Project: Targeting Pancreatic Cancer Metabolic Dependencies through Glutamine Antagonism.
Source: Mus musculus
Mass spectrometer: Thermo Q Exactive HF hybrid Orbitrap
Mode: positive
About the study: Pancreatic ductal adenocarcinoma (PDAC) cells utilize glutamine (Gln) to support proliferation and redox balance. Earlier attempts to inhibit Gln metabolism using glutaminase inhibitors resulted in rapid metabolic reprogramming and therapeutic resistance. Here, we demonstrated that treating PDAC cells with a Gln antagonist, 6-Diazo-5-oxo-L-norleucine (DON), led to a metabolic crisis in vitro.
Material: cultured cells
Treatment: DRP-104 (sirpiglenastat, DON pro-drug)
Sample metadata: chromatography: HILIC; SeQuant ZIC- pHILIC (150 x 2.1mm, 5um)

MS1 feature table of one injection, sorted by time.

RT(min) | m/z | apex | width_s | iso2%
2.42 | 379.3198 | 9.7e4 | 28 | -
2.42 | 770.5671 | 9.5e4 | 40 | -
2.42 | 716.5218 | 9.3e4 | 42 | -
2.42 | 313.1749 | 8.9e4 | 164 | -
2.42 | 297.0819 | 8.9e4 | 20 | -
2.42 | 121.9268 | 8.8e4 | 30 | -
2.42 | 756.5876 | 7.9e4 | 31 | -
2.42 | 740.5207 | 7.9e4 | 31 | -
2.42 | 798.5977 | 7.8e4 | 34 | -
2.42 | 795.6292 | 7.2e4 | 27 | -
2.42 | 338.4553 | 7.1e4 | 14 | -
2.42 | 742.5374 | 7.0e4 | 23 | -
2.42 | 78.0036 | 6.6e4 | 16 | -
2.42 | 301.4922 | 5.6e4 | 16 | -
2.42 | 843.6646 | 5.5e4 | 20 | -
2.42 | 796.5819 | 5.4e4 | 27 | -
2.42 | 346.0709 | 5.3e4 | 8 | -
2.42 | 616.4617 | 4.9e4 | 13 | -
2.42 | 403.2473 | 4.6e4 | 8 | -
2.45 | 352.3564 | 3.0e5 | 21 | -
2.45 | 663.4513 | 2.5e5 | 21 | -
2.45 | 806.5671 | 2.5e5 | 33 | -
2.45 | 750.5417 | 2.4e5 | 41 | -
2.45 | 78.0141 | 2.2e5 | 17 | -
2.45 | 768.5534 | 2.1e5 | 48 | -
2.45 | 354.3358 | 1.9e5 | 21 | -
2.45 | 726.5418 | 1.5e5 | 55 | -
2.45 | 432.3671 | 1.3e5 | 28 | -
2.45 | 820.6191 | 1.3e5 | 33 | -
2.45 | 837.6170 | 1.2e5 | 29 | -
2.45 | 766.5945 | 1.2e5 | 35 | -
2.45 | 802.6657 | 1.2e5 | 23 | -
2.45 | 520.5073 | 1.2e5 | 32 | -
2.45 | 818.6035 | 1.2e5 | 37 | -
2.45 | 422.3824 | 1.2e5 | 29 | -
2.45 | 702.5048 | 1.2e5 | 33 | -
2.45 | 835.6020 | 1.1e5 | 34 | -
2.45 | 748.5246 | 1.0e5 | 45 | -
2.45 | 676.4894 | 1.0e5 | 31 | -
2.45 | 121.9598 | 7.9e4 | 54 | -
2.45 | 78.0309 | 7.7e4 | 32 | -
2.45 | 740.5563 | 7.6e4 | 29 | -
2.45 | 664.5257 | 7.5e4 | 27 | -
2.45 | 706.5718 | 6.9e4 | 29 | -
2.45 | 367.3353 | 6.7e4 | 26 | -
2.45 | 167.0911 | 6.5e4 | 26 | -
2.45 | 399.3459 | 6.4e4 | 19 | -
2.45 | 368.3877 | 6.2e4 | 20 | -
2.45 | 714.5415 | 5.9e4 | 23 | -
2.45 | 78.0241 | 5.6e4 | 24 | -
2.45 | 610.5384 | 5.5e4 | 17 | -
2.45 | 226.2162 | 5.0e4 | 11 | -
2.45 | 618.5655 | 4.9e4 | 18 | -
2.45 | 804.5510 | 4.4e4 | 15 | -
2.45 | 228.1227 | 4.2e4 | 23 | -
2.45 | 216.7379 | 4.0e4 | 11 | -
2.48 | 744.5532 | 2.8e5 | 42 | -
2.48 | 121.9136 | 2.5e5 | 18 | -
2.48 | 780.5519 | 2.4e5 | 31 | -
2.48 | 366.3720 | 2.2e5 | 27 | -
2.48 | 832.5824 | 2.0e5 | 31 | -
2.48 | 752.5569 | 1.9e5 | 117 | -
2.48 | 393.3471 | 1.5e5 | 27 | -
2.48 | 353.3040 | 1.5e5 | 25 | -
2.48 | 361.3302 | 1.4e5 | 26 | -
2.48 | 680.4785 | 1.3e5 | 23 | -
2.48 | 441.3536 | 1.3e5 | 30 | -
2.48 | 360.3464 | 1.2e5 | 22 | -
2.48 | 792.6103 | 1.2e5 | 28 | -
2.48 | 440.3417 | 1.1e5 | 27 | -
2.48 | 675.5411 | 1.0e5 | 27 | -
2.48 | 78.0481 | 1.0e5 | 18 | -
2.48 | 379.2833 | 1.0e5 | 28 | -
2.48 | 319.2989 | 9.9e4 | 27 | -
2.48 | 692.5212 | 9.0e4 | 29 | -
2.48 | 383.3300 | 8.6e4 | 45 | -
2.48 | 403.2804 | 7.8e4 | 18 | -
2.48 | 338.4530 | 7.8e4 | 22 | -
2.48 | 690.5051 | 6.7e4 | 25 | -
2.48 | 390.3286 | 6.6e4 | 27 | -
2.48 | 344.3233 | 6.3e4 | 16 | -
2.48 | 378.3570 | 6.2e4 | 22 | -
2.48 | 303.3041 | 6.0e4 | 20 | -
2.48 | 722.5104 | 5.2e4 | 13 | -
2.51 | 121.9351 | 1.7e5 | 10 | -
2.51 | 78.0249 | 1.6e5 | 18 | -
2.51 | 410.3732 | 9.9e4 | 34 | -
2.51 | 350.3256 | 8.7e4 | 32 | -
2.51 | 78.0353 | 8.1e4 | 22 | -
2.51 | 333.2993 | 7.8e4 | 26 | -
2.51 | 782.6035 | 7.5e4 | 18 | -
2.51 | 365.3031 | 7.1e4 | 29 | -
2.51 | 438.3782 | 6.4e4 | 26 | -
2.51 | 729.5597 | 6.0e4 | 21 | -
2.51 | 780.5881 | 5.6e4 | 23 | -
2.51 | 424.3629 | 4.7e4 | 10 | -
2.54 | 121.8901 | 2.0e5 | 8 | -
2.54 | 78.0358 | 1.7e5 | 10 | -
2.54 | 223.0634 | 1.6e5 | 31 | -
2.54 | 78.0129 | 1.5e5 | 8 | -
2.54 | 308.2942 | 1.1e5 | 33 | -
2.54 | 353.3602 | 7.5e4 | 24 | -
2.54 | 285.2418 | 6.6e4 | 34 | -
2.54 | 78.0321 | 5.6e4 | 35 | -
2.54 | 399.2499 | 4.5e4 | 13 | -
2.57 | 439.3380 | 2.8e5 | 30 | -
2.57 | 343.3197 | 2.3e5 | 30 | -
2.57 | 78.0123 | 1.7e5 | 5 | -
2.57 | 414.3260 | 1.3e5 | 32 | -
2.57 | 420.3305 | 1.2e5 | 172 | -
2.57 | 353.3234 | 9.9e4 | 26 | -
2.57 | 341.3042 | 9.2e4 | 37 | -
2.57 | 500.3783 | 8.3e4 | 17 | -
2.57 | 767.5394 | 6.8e4 | 37 | -
2.57 | 335.3131 | 6.6e4 | 25 | -
2.57 | 482.4039 | 6.2e4 | 26 | -
2.57 | 700.5260 | 6.0e4 | 29 | -
2.57 | 121.9233 | 5.8e4 | 25 | -
2.57 | 381.2989 | 5.4e4 | 14 | -
2.57 | 354.3075 | 5.1e4 | 16 | -
2.57 | 121.9293 | 5.0e4 | 26 | -
2.59 | 282.2784 | 2.8e5 | 40 | -
2.59 | 352.3050 | 1.8e5 | 25 | -
2.59 | 394.3519 | 1.2e5 | 29 | -
2.59 | 578.4162 | 7.7e4 | 15 | -
2.59 | 241.1542 | 7.6e4 | 119 | -
2.59 | 440.3572 | 6.9e4 | 20 | -
2.59 | 336.3105 | 6.3e4 | 8 | -
2.59 | 265.2520 | 5.1e4 | 12 | -
2.62 | 389.3252 | 2.9e5 | 29 | -
2.62 | 380.3361 | 2.7e5 | 28 | -
2.62 | 256.2630 | 2.7e5 | 32 | -
2.62 | 121.8938 | 2.1e5 | 8 | -
2.62 | 78.0152 | 1.9e5 | 8 | -
2.62 | 377.3254 | 1.6e5 | 26 | -
2.62 | 396.3307 | 1.2e5 | 27 | -
2.62 | 307.1896 | 1.2e5 | 26 | -
2.62 | 601.3329 | 8.7e4 | 29 | -
2.62 | 271.2264 | 8.6e4 | 14 | -
2.62 | 407.3550 | 8.1e4 | 33 | -
2.62 | 727.5445 | 7.5e4 | 63 | -
2.62 | 411.3067 | 6.4e4 | 15 | -
2.62 | 297.2422 | 5.9e4 | 8 | -
2.62 | 583.5282 | 5.7e4 | 27 | -
2.62 | 551.3886 | 5.3e4 | 40 | -
2.65 | 98.9845 | 2.9e5 | 45 | -
2.65 | 291.2523 | 1.3e5 | 26 | -
2.65 | 766.5373 | 1.3e5 | 45 | -
2.65 | 78.0266 | 1.2e5 | 9 | -
2.65 | 308.2786 | 1.2e5 | 24 | -
2.65 | 280.2629 | 1.1e5 | 35 | -
2.65 | 171.1378 | 1.0e5 | 26 | -
2.65 | 294.2058 | 1.0e5 | 27 | -
2.65 | 526.3129 | 1.0e5 | 35 | -
2.65 | 672.6116 | 6.4e4 | 31 | -
2.65 | 465.3776 | 6.0e4 | 14 | -
2.67 | 121.9164 | 2.2e5 | 9 | -
2.67 | 317.3043 | 1.6e5 | 32 | -
2.67 | 373.3306 | 7.6e4 | 23 | -
2.67 | 326.3047 | 7.1e4 | 18 | -
2.67 | 387.1924 | 6.8e4 | 13 | -
2.69 | 327.0073 | 2.5e5 | 24 | -
2.69 | 329.0045 | 2.3e5 | 26 | -
2.69 | 550.3849 | 2.1e5 | 31 | -
2.69 | 78.0376 | 1.7e5 | 11 | -
2.69 | 442.3365 | 1.4e5 | 21 | -
2.69 | 263.2002 | 1.2e5 | 16 | -
2.69 | 511.3938 | 8.1e4 | 45 | -
2.69 | 250.9996 | 8.0e4 | 21 | -
2.69 | 299.2574 | 7.7e4 | 18 | -
2.69 | 140.0105 | 7.5e4 | 36 | -
2.69 | 581.3070 | 6.7e4 | 27 | -
2.69 | 231.1337 | 5.6e4 | 11 | -
2.69 | 195.1224 | 5.5e4 | 20 | -
2.72 | 121.9382 | 2.0e5 | 16 | -
2.72 | 221.1170 | 1.7e5 | 25 | -
2.72 | 400.2431 | 1.0e5 | 137 | -
2.72 | 464.3121 | 1.0e5 | 39 | -
2.72 | 331.0013 | 9.1e4 | 24 | -
2.72 | 249.1845 | 8.4e4 | 50 | -
2.72 | 372.1548 | 8.1e4 | 19 | -
2.72 | 520.3388 | 5.9e4 | 15 | -
2.72 | 262.1433 | 5.7e4 | 8 | -
2.72 | 201.1019 | 5.0e4 | 15 | -
2.72 | 136.0616 | 4.7e4 | 6 | -
2.74 | 121.8941 | 1.9e5 | 14 | -
2.74 | 367.2682 | 1.2e5 | 17 | -
2.74 | 466.3278 | 1.1e5 | 42 | -
2.74 | 303.2314 | 6.8e4 | 12 | -
2.74 | 265.1794 | 6.8e4 | 19 | -
2.74 | 353.2311 | 6.5e4 | 26 | -
2.74 | 321.2056 | 5.9e4 | 11 | -
2.74 | 91.0296 | 5.7e4 | 146 | -
2.76 | 121.9163 | 2.3e5 | 12 | -
2.76 | 311.1845 | 2.2e5 | 18 | -
2.76 | 78.0382 | 1.9e5 | 16 | -
2.76 | 583.3219 | 1.4e5 | 33 | -
2.76 | 524.2970 | 1.3e5 | 29 | -
2.76 | 335.2783 | 1.3e5 | 28 | -
2.76 | 333.2053 | 9.3e4 | 32 | -
